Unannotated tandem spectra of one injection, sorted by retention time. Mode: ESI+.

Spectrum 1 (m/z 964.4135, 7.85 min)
70.056(76)
86.100(151)
92.069(76)
401.179(227)
528.224(151)
802.351(151)
883.475(302)
883.826(227)
930.695(151)
964.402(1000)

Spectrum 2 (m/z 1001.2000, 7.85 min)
204.097(666)
367.155(666)
389.136(1000)
573.240(666)
613.201(666)
644.273(666)
842.502(666)
964.416(1000)
965.049(666)
989.497(666)

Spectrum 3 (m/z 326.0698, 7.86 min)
41.941(333)
42.909(333)
84.048(1000)
112.057(667)
146.988(667)
181.070(667)
206.996(667)
211.078(667)
214.992(667)
266.077(667)

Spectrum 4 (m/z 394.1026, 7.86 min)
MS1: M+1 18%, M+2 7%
86.036(82)
97.054(439)
139.056(22)
154.090(33)
165.034(22)
182.083(1000)
298.059(33)
309.067(55)
314.138(33)
394.100(133)

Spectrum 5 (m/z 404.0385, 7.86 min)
60.074(21)
75.047(21)
76.015(21)
95.025(21)
97.031(62)
112.052(1000)
113.047(21)
182.087(62)
184.084(42)
240.023(42)

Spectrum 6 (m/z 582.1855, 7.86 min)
78.065(250)
92.124(250)
99.056(250)
112.054(1000)
173.020(250)
355.092(500)
453.138(500)
484.136(500)
506.153(500)
565.163(500)

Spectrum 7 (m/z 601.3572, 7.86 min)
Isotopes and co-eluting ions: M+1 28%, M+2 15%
70.067(28)
126.057(71)
195.119(42)
213.131(260)
292.177(28)
310.185(140)
355.081(28)
407.245(1000)
504.312(187)
601.357(878)

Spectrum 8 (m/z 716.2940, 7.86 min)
86.099(29)
180.094(1000)
213.125(44)
310.182(29)
407.242(183)
601.353(78)

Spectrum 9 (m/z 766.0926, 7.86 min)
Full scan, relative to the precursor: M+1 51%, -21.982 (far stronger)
159.061(97)
180.094(386)
184.068(97)
191.121(97)
204.135(97)
227.046(97)
490.975(193)
530.018(290)
626.036(1000)
644.058(386)

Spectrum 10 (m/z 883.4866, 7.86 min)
70.066(400)
96.979(200)
184.086(200)
197.089(200)
230.253(200)
275.137(200)
308.186(400)
626.029(400)
730.525(400)
883.483(1000)

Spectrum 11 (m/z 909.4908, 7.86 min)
70.064(750)
184.078(250)
185.124(250)
198.059(250)
201.136(250)
204.089(250)
226.120(250)
883.479(500)
883.834(500)
909.479(1000)

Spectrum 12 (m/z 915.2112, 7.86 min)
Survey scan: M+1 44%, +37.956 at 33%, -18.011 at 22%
86.099(61)
179.060(41)
204.095(41)
308.102(1000)
511.199(41)
583.084(61)
632.138(41)
676.470(41)
712.121(726)
768.688(41)

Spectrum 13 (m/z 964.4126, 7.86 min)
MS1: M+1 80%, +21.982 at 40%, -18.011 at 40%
72.087(206)
308.104(413)
342.140(206)
401.187(206)
437.192(206)
528.221(206)
613.170(310)
712.128(550)
915.648(310)
964.407(1000)

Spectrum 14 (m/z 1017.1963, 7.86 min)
184.076(188)
253.265(94)
282.319(94)
338.764(94)
405.110(94)
428.744(94)
437.815(94)
478.666(94)
510.212(188)
613.173(1000)

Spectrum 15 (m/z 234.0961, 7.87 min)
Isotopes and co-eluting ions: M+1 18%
56.052(69)
78.040(35)
80.051(73)
83.039(50)
84.046(111)
106.031(57)
111.049(35)
112.045(26)
123.060(1000)
173.087(82)

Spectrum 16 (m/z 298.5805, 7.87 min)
80.056(144)
84.050(144)
85.055(144)
89.063(144)
111.035(144)
112.028(144)
123.058(1000)
136.044(144)
136.936(144)
149.167(144)

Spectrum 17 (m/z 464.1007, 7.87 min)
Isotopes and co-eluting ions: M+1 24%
136.062(24)
252.081(1000)
464.099(30)

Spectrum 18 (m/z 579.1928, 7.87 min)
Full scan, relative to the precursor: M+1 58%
201.042(185)
229.032(185)
231.062(185)
252.081(852)
304.069(1000)
375.114(278)
450.160(278)
504.160(278)
561.187(278)
561.933(185)

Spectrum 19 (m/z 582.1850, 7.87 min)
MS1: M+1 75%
61.892(142)
115.934(142)
156.062(142)
184.084(284)
308.104(284)
355.083(426)
453.141(284)
484.129(284)
565.163(284)
582.185(1000)

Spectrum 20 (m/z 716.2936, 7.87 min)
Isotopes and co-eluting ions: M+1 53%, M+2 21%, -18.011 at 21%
67.053(47)
70.068(94)
74.050(47)
101.870(47)
180.097(1000)
275.002(47)
276.159(47)
309.116(47)
311.133(94)
369.971(94)

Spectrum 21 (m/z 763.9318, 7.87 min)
84.046(500)
167.832(250)
180.088(500)
184.082(500)
417.387(500)
600.295(500)
666.118(500)
688.309(500)
716.394(1000)
735.432(500)

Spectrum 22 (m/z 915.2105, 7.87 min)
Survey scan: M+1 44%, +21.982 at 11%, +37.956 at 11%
70.068(43)
173.015(22)
179.058(43)
204.095(43)
233.066(43)
308.102(1000)
583.070(43)
632.148(43)
712.120(734)
721.032(43)

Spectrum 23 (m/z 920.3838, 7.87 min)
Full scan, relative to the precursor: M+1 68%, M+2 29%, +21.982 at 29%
204.093(135)
298.117(180)
308.104(180)
357.147(225)
366.156(180)
393.177(180)
528.214(422)
712.109(180)
902.368(180)
920.378(1000)

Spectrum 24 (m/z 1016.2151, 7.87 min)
184.076(500)
186.062(250)
190.092(250)
200.111(250)
357.160(500)
613.194(500)
902.368(500)
915.468(1000)
920.412(1000)
1016.204(500)

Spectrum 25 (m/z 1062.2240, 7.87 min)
184.080(209)
204.097(140)
362.181(140)
367.160(140)
512.223(140)
613.194(279)
635.172(678)
658.285(140)
1016.150(279)
1062.217(1000)

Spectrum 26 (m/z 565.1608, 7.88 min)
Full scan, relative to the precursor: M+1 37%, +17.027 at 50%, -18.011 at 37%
177.036(229)
184.082(344)
211.031(229)
226.096(344)
226.282(229)
231.062(229)
258.071(229)
436.117(1000)
490.141(571)
565.153(344)

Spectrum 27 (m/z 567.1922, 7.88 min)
136.062(203)
162.024(135)
177.038(135)
179.056(571)
233.066(203)
243.061(135)
245.064(135)
260.107(135)
290.098(135)
308.097(1000)

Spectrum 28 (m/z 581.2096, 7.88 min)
70.066(1000)
91.869(500)
147.116(500)
162.015(500)
184.076(1000)
288.065(1000)
308.109(1000)
323.108(1000)
377.134(1000)
452.160(1000)

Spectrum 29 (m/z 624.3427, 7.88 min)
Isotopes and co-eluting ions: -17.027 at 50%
70.066(457)
84.074(114)
106.049(342)
115.092(114)
148.810(114)
159.079(114)
183.156(1000)
211.160(228)
540.788(228)
619.341(228)

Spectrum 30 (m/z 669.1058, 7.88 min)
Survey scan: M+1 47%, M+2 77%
171.125(59)
184.089(59)
274.117(89)
318.013(89)
320.959(89)
364.032(118)
395.996(191)
540.050(148)
594.076(172)
669.114(1000)

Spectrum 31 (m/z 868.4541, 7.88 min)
104.054(500)
159.075(250)
184.072(250)
185.105(250)
212.940(250)
223.994(250)
233.124(250)
325.160(500)
556.311(500)
669.092(1000)

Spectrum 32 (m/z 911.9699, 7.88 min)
70.070(667)
130.050(667)
184.078(1000)
254.880(667)
404.205(667)
796.755(667)
797.104(1000)
797.426(667)
842.114(667)
908.792(667)

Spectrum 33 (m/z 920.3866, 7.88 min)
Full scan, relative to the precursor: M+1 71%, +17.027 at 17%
168.072(68)
184.085(102)
190.102(68)
204.103(68)
393.182(102)
528.214(330)
758.327(187)
902.389(102)
909.135(102)
920.386(1000)

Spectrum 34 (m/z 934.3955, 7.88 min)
184.085(67)
204.095(67)
366.153(100)
407.188(133)
528.204(166)
610.347(67)
731.292(67)
772.350(100)
920.382(133)
934.390(1000)

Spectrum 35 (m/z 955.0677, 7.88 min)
652.025(341)
675.706(360)
708.738(342)
709.063(584)
755.427(994)
755.755(1000)
785.112(838)
785.443(524)
827.792(392)
934.416(305)

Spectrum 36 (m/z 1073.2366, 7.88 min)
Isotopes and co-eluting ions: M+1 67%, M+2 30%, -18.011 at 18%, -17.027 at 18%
566.216(48)
646.207(47)
664.182(29)
944.219(38)
955.406(48)
1057.189(38)
1057.376(48)
1057.578(48)
1057.980(38)
1073.238(1000)

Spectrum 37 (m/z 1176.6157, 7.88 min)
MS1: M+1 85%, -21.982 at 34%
527.995(152)
646.189(152)
955.406(152)
955.537(152)
1017.369(152)
1053.819(152)
1057.591(152)
1073.224(1000)
1074.270(152)
1176.614(783)

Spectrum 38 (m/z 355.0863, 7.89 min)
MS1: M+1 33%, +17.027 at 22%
57.909(500)
76.024(500)
126.025(500)
146.071(500)
150.878(500)
163.033(500)
177.038(500)
184.078(1000)
198.924(500)
234.914(500)

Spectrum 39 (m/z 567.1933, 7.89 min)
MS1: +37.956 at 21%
130.055(107)
131.042(107)
136.064(107)
179.056(308)
233.063(161)
260.100(107)
308.104(1000)
346.079(107)
492.168(107)
549.981(161)

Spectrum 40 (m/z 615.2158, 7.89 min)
231.049(184)
233.053(107)
355.089(214)
356.090(246)
357.088(1000)
411.091(207)
485.132(94)
486.132(834)
540.154(245)
597.166(210)

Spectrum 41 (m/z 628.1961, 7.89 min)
84.082(385)
129.108(796)
226.126(559)
356.085(308)
357.080(1000)
411.097(308)
453.306(486)
486.123(856)
540.138(385)
615.186(580)

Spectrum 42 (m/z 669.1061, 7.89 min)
266.944(170)
288.081(170)
362.010(170)
364.029(341)
395.999(807)
437.036(170)
540.066(256)
594.072(550)
628.376(1000)
651.114(256)

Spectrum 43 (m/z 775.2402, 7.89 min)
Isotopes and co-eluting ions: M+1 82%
60.046(279)
72.081(419)
177.044(279)
274.110(279)
421.116(279)
484.145(558)
550.156(558)
669.103(698)
757.236(558)
775.251(1000)

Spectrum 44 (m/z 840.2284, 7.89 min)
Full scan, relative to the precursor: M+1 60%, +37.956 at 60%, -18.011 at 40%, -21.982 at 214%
70.067(133)
86.098(266)
104.110(266)
151.813(133)
161.029(133)
184.080(266)
657.167(266)
746.404(266)
757.232(266)
840.223(1000)

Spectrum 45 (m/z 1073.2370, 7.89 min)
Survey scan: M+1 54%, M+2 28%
464.139(24)
566.209(50)
601.170(16)
603.771(16)
613.207(16)
619.107(16)
646.189(66)
944.184(40)
1055.225(24)
1073.243(1000)

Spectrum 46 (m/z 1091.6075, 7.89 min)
179.204(41)
184.082(41)
194.938(41)
217.924(41)
278.077(41)
646.200(83)
839.917(83)
1054.020(83)
1073.215(899)
1091.594(1000)

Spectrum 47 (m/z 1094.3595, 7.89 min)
184.084(47)
804.043(47)
1091.343(47)
1091.617(93)
1091.747(543)
1091.882(1000)
1092.026(532)
1092.175(548)
1092.314(93)
1094.368(695)

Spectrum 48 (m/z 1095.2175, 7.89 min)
174.924(35)
184.084(35)
449.186(69)
613.183(69)
966.153(69)
1091.752(104)
1091.905(138)
1092.021(69)
1092.179(104)
1095.209(1000)

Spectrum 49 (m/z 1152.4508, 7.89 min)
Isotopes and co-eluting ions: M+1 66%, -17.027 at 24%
145.050(100)
325.125(707)
487.189(1000)
649.233(860)
811.304(577)
973.356(320)
1095.168(290)
1095.317(536)
1095.461(187)
1135.440(231)

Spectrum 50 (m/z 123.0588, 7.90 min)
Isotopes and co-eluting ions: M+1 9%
42.035(55)
51.024(37)
53.043(92)
78.036(421)
79.046(37)
80.054(1000)
96.048(55)
105.048(37)
106.036(37)
123.061(130)

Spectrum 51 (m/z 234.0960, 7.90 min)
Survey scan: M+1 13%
56.050(94)
80.049(43)
83.036(37)
84.047(106)
106.031(34)
123.058(1000)

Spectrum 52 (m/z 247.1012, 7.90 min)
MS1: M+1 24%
56.050(116)
70.030(32)
80.049(79)
83.037(47)
84.046(209)
106.030(32)
112.040(32)
123.060(893)
136.064(1000)
148.067(109)

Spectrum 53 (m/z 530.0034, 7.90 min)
61.015(250)
97.033(750)
136.066(1000)
146.986(500)
206.063(500)
250.103(500)
278.952(500)
280.909(750)
296.955(1000)
376.943(1000)

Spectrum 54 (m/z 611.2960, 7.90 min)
102.059(401)
129.068(800)
130.050(500)
240.106(921)
258.119(508)
574.583(469)
574.819(1000)
575.068(736)
606.835(542)
607.080(437)

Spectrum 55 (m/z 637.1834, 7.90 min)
129.108(143)
184.074(143)
240.106(143)
508.115(286)
574.819(191)
575.068(191)
611.344(239)
611.587(143)
611.844(143)
637.179(1000)

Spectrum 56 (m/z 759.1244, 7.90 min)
136.067(313)
234.099(313)
235.076(627)
503.135(313)
504.131(313)
508.023(313)
575.068(313)
620.037(1000)
637.140(470)
742.098(627)

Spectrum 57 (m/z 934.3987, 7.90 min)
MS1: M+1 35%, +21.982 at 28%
101.071(53)
138.061(53)
235.076(53)
366.143(53)
407.202(53)
528.221(106)
613.197(53)
772.327(132)
836.215(53)
934.411(1000)

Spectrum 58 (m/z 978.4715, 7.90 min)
146.981(298)
169.085(149)
178.847(149)
184.076(149)
259.303(298)
528.198(298)
903.816(298)
934.433(745)
934.699(298)
978.458(1000)

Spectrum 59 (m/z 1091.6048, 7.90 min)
184.061(85)
252.775(85)
298.775(85)
308.114(85)
319.945(85)
502.568(169)
613.187(169)
950.452(169)
978.462(169)
1091.608(1000)

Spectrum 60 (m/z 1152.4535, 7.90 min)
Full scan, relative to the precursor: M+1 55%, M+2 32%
145.054(85)
163.063(80)
325.127(856)
487.183(1000)
649.247(825)
811.292(464)
973.370(340)
1091.887(338)
1092.049(125)
1135.412(262)

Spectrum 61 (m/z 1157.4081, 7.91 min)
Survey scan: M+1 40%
325.122(39)
487.186(63)
649.236(71)
811.324(39)
973.365(50)
1091.603(18)
1091.761(18)
1091.877(18)
1135.435(24)
1157.414(1000)

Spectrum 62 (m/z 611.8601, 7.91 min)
101.075(511)
102.058(1000)
129.070(798)
130.052(688)
240.108(808)
258.121(440)
318.141(787)
421.108(672)
575.079(792)
607.084(491)

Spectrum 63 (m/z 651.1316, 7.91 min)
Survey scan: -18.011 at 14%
70.066(55)
102.055(83)
129.106(55)
522.086(223)
574.819(160)
575.076(212)
607.077(83)
613.688(83)
633.110(83)
651.129(1000)

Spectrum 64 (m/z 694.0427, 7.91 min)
48.936(250)
55.005(250)
72.081(250)
72.987(250)
80.990(250)
86.098(250)
87.122(250)
316.129(500)
387.178(500)
651.154(1000)

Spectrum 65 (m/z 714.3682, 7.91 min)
44.933(500)
70.068(1000)
86.099(1000)
102.037(500)
130.842(500)
136.077(500)
184.078(500)
241.052(500)
281.246(500)
295.289(500)

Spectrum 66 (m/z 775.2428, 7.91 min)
184.076(192)
244.846(192)
274.110(192)
355.089(192)
484.130(479)
511.663(192)
550.140(384)
646.197(288)
757.240(616)
775.236(1000)

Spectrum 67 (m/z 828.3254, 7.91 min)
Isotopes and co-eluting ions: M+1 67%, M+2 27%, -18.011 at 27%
70.066(161)
86.099(161)
204.105(161)
289.108(161)
325.122(1000)
363.244(161)
487.190(241)
613.180(161)
652.134(161)
666.107(241)

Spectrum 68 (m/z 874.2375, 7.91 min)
163.060(63)
325.122(570)
355.092(63)
484.136(279)
487.184(385)
613.184(1000)
614.190(107)
649.255(79)
811.301(63)
856.227(63)

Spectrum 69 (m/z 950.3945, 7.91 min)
204.097(123)
282.159(123)
306.368(123)
325.137(123)
366.154(123)
423.184(123)
528.211(307)
613.191(184)
874.288(184)
950.401(1000)

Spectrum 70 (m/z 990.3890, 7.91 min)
152.847(97)
163.065(194)
325.125(1000)
487.184(887)
613.180(194)
649.251(388)
811.305(388)
950.414(388)
973.375(194)
976.135(194)

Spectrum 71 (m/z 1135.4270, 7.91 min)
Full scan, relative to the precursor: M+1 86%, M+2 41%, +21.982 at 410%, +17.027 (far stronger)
165.089(108)
170.987(108)
185.082(108)
195.170(108)
325.127(900)
487.177(1000)
649.262(590)
811.317(539)
973.375(215)
991.054(215)

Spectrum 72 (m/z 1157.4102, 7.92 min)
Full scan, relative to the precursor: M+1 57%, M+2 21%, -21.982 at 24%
184.080(7)
1153.837(9)
1157.415(1000)

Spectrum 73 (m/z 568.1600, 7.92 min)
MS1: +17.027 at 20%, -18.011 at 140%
177.044(933)
190.040(373)
211.084(373)
222.892(373)
226.866(560)
229.788(560)
231.055(560)
421.111(1000)
475.118(747)
550.163(560)

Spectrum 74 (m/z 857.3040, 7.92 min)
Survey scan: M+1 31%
70.064(86)
149.031(43)
174.070(43)
184.080(86)
185.082(43)
193.155(43)
821.223(86)
839.307(86)
851.427(86)
857.301(1000)

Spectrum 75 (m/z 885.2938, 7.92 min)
86.100(136)
112.149(136)
159.102(136)
184.084(136)
213.127(136)
214.133(136)
242.777(136)
613.177(1000)
763.122(272)
857.301(408)

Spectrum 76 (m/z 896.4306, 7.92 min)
138.960(333)
159.086(333)
174.061(333)
381.192(667)
635.159(667)
764.202(667)
878.915(667)
885.502(667)
887.913(1000)
896.422(667)

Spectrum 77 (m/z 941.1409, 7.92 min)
72.085(600)
675.703(800)
676.039(600)
708.742(1000)
709.067(1000)
732.387(600)
755.423(800)
755.752(800)
785.092(1000)
785.431(1000)

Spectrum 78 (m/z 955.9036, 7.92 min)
649.108(500)
675.721(500)
708.731(500)
709.056(500)
709.397(500)
738.416(500)
755.748(1000)
785.782(750)
941.264(750)
941.406(750)

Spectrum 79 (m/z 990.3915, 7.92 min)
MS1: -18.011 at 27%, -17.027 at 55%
325.125(419)
487.184(1000)
649.244(298)
756.084(119)
772.776(119)
811.277(119)
941.147(119)
941.514(119)
955.781(119)
956.267(119)

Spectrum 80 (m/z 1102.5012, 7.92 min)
184.084(96)
219.243(48)
243.735(48)
251.958(48)
325.130(96)
330.343(96)
487.199(96)
955.794(96)
990.240(96)
1102.501(1000)

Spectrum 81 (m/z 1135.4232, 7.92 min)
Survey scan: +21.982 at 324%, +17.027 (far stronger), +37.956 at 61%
184.089(165)
250.099(165)
325.130(662)
487.180(1000)
542.443(331)
649.255(662)
811.297(496)
973.362(331)
1102.478(827)
1102.758(331)

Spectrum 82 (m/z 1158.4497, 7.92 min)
168.076(500)
173.139(500)
184.086(1000)
187.927(500)
244.919(500)
264.784(500)
311.359(500)
324.909(500)
487.208(1000)
649.237(1000)

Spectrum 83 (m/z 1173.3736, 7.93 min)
230.784(60)
272.315(60)
505.262(120)
558.946(120)
613.191(179)
614.225(120)
957.132(120)
1158.410(527)
1159.128(120)
1173.358(1000)

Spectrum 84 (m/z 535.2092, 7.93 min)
102.059(258)
130.057(258)
148.070(386)
196.074(258)
214.076(258)
259.107(258)
260.092(258)
277.113(1000)
406.163(761)
535.215(933)

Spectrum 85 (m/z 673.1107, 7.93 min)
137.898(201)
148.062(201)
155.004(201)
165.049(201)
171.190(201)
181.983(201)
277.109(402)
406.171(402)
547.960(402)
673.109(1000)

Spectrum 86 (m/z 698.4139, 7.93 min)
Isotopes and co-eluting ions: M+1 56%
72.081(59)
84.047(59)
86.099(59)
94.075(59)
142.090(59)
310.190(181)
407.249(88)
504.303(661)
601.357(88)
698.406(1000)

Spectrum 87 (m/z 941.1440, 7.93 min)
652.027(418)
676.065(418)
698.413(418)
708.720(1000)
709.068(418)
755.417(592)
755.760(756)
785.109(920)
785.424(587)
804.766(522)

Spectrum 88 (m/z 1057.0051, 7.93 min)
184.078(400)
318.146(1000)
337.106(400)
345.178(400)
892.459(800)
941.265(600)
941.528(800)
1034.765(800)
1035.575(600)
1049.187(600)

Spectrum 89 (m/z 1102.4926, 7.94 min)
184.080(750)
367.144(500)
382.140(500)
393.183(500)
734.561(500)
760.264(500)
941.256(500)
1057.045(500)
1057.219(1000)
1057.575(500)

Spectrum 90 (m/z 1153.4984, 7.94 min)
325.123(859)
326.132(376)
487.181(1000)
488.187(729)
649.256(597)
650.244(628)
811.294(445)
812.319(528)
974.367(691)
1136.437(436)

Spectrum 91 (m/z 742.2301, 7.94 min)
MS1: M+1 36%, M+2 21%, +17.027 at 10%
72.081(83)
136.068(124)
355.087(166)
410.055(207)
428.055(166)
484.133(166)
613.181(730)
667.204(124)
724.211(207)
742.237(1000)

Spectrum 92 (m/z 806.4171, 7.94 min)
184.082(400)
355.089(400)
484.124(400)
613.198(600)
651.130(400)
666.021(400)
724.222(400)
725.486(400)
742.233(1000)
771.235(400)

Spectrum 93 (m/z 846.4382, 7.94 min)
70.066(333)
72.082(333)
86.099(667)
90.037(333)
173.135(333)
184.074(333)
185.079(333)
244.293(333)
651.130(667)
846.428(1000)

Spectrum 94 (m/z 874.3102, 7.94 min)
70.065(364)
184.076(545)
262.063(364)
308.109(727)
325.125(727)
367.155(364)
487.196(545)
613.184(1000)
856.237(545)
874.310(727)

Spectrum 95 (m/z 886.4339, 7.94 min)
70.066(1000)
181.841(500)
199.817(500)
207.221(1000)
209.066(500)
216.938(500)
232.969(500)
774.439(1000)
779.206(1000)
789.044(1000)

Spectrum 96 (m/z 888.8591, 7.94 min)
316.129(814)
387.170(1000)

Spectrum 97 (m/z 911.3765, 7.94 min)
690.277(21)
888.827(1000)
889.158(531)
889.502(97)

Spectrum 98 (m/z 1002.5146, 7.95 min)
184.084(1000)
190.938(500)
204.085(500)
266.160(500)
288.175(500)
297.002(500)
304.310(500)
556.958(1000)
889.502(1000)
973.538(1000)

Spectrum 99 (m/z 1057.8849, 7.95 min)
345.191(1000)
404.940(400)
508.012(400)
696.346(400)
892.497(400)
892.967(600)
935.986(400)
1002.383(600)
1002.538(600)
1051.897(600)

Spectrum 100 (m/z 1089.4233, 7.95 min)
184.080(500)
528.222(1000)
562.211(500)
572.857(500)
613.191(500)
850.821(500)
927.398(500)
1051.551(750)
1052.221(500)
1058.553(750)

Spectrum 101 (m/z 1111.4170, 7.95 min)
186.974(184)
194.766(184)
196.025(184)
213.254(184)
251.970(184)
1058.041(368)
1089.313(368)
1089.563(553)
1089.814(368)
1111.424(1000)

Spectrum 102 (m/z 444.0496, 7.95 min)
97.037(37)
135.033(37)
152.063(1000)
184.084(56)
264.124(37)
331.074(37)

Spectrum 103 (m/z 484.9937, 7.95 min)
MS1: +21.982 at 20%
60.046(250)
97.032(1000)
110.076(250)
136.066(500)
152.061(1000)
184.078(500)
329.679(500)
355.095(500)
356.091(500)
372.962(500)

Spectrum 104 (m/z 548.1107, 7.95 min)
86.098(500)
107.051(500)
131.052(500)
136.066(1000)
184.080(500)
200.941(500)
330.075(750)
376.930(500)
428.049(750)
530.993(750)

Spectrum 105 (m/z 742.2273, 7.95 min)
44.050(373)
72.083(458)
84.046(223)
101.074(298)
102.059(223)
200.107(223)
231.049(223)
484.139(525)
613.195(1000)
724.234(371)

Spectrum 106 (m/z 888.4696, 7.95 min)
888.827(1000)

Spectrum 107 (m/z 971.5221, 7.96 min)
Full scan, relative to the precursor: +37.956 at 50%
888.835(1000)
889.162(254)
971.526(22)

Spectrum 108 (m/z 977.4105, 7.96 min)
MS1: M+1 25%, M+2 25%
204.089(148)
247.108(148)
355.142(148)
414.195(148)
528.225(148)
889.179(148)
971.513(148)
971.758(148)
971.859(148)
977.422(1000)

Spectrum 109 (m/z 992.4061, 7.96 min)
68.085(54)
125.940(54)
184.082(54)
200.038(54)
202.190(54)
234.760(54)
465.194(109)
528.202(163)
977.414(218)
992.418(1000)

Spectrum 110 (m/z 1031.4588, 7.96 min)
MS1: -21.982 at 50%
166.972(83)
181.195(83)
240.213(83)
336.690(166)
428.061(249)
528.212(166)
951.706(166)
992.414(249)
992.737(166)
1031.458(1000)

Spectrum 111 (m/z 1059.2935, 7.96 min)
184.074(54)
737.757(54)
755.756(54)
785.432(54)
1031.454(54)
1031.725(54)
1031.878(54)
1056.017(54)
1056.318(54)
1059.294(1000)

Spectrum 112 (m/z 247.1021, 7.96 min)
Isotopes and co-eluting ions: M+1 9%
84.046(38)
112.040(29)
136.068(1000)
148.069(75)
190.079(29)
222.789(38)
225.012(29)

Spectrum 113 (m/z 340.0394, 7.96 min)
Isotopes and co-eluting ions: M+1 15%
71.078(47)
84.047(47)
86.098(398)
104.113(47)
131.051(47)
136.066(145)
236.937(70)
262.951(1000)
280.966(70)
322.036(117)

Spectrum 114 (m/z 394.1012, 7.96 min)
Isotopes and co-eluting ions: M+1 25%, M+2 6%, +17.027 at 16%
56.050(31)
84.041(31)
86.037(183)
88.074(31)
97.054(502)
125.167(31)
147.085(61)
182.083(1000)
262.949(123)
309.080(92)

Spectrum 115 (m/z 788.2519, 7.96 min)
130.103(667)
182.087(667)
204.089(1000)
222.110(667)
243.038(1000)
316.159(667)
384.167(667)
405.096(1000)
486.663(667)
770.248(1000)

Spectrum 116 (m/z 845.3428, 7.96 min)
86.097(27)
180.096(1000)
356.112(27)
391.271(27)
460.498(27)
546.651(27)
600.661(27)
788.436(27)
845.345(68)

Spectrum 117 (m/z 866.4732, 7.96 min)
180.094(663)
201.094(530)
204.097(265)
330.139(1000)
331.141(265)
429.222(530)
430.212(397)
807.463(397)
808.119(265)
866.486(397)

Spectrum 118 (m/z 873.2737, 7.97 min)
184.090(48)
550.160(48)
669.191(72)
744.252(72)
798.237(134)
855.229(72)
866.271(96)
866.478(121)
866.668(96)
873.284(1000)

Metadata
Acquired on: ABI Sciex 6600 TripleTOF
Run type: pooled QC
Sample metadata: treatment: quality control; sample source: MCF-7 cell; material: Breast cancer cells
Study: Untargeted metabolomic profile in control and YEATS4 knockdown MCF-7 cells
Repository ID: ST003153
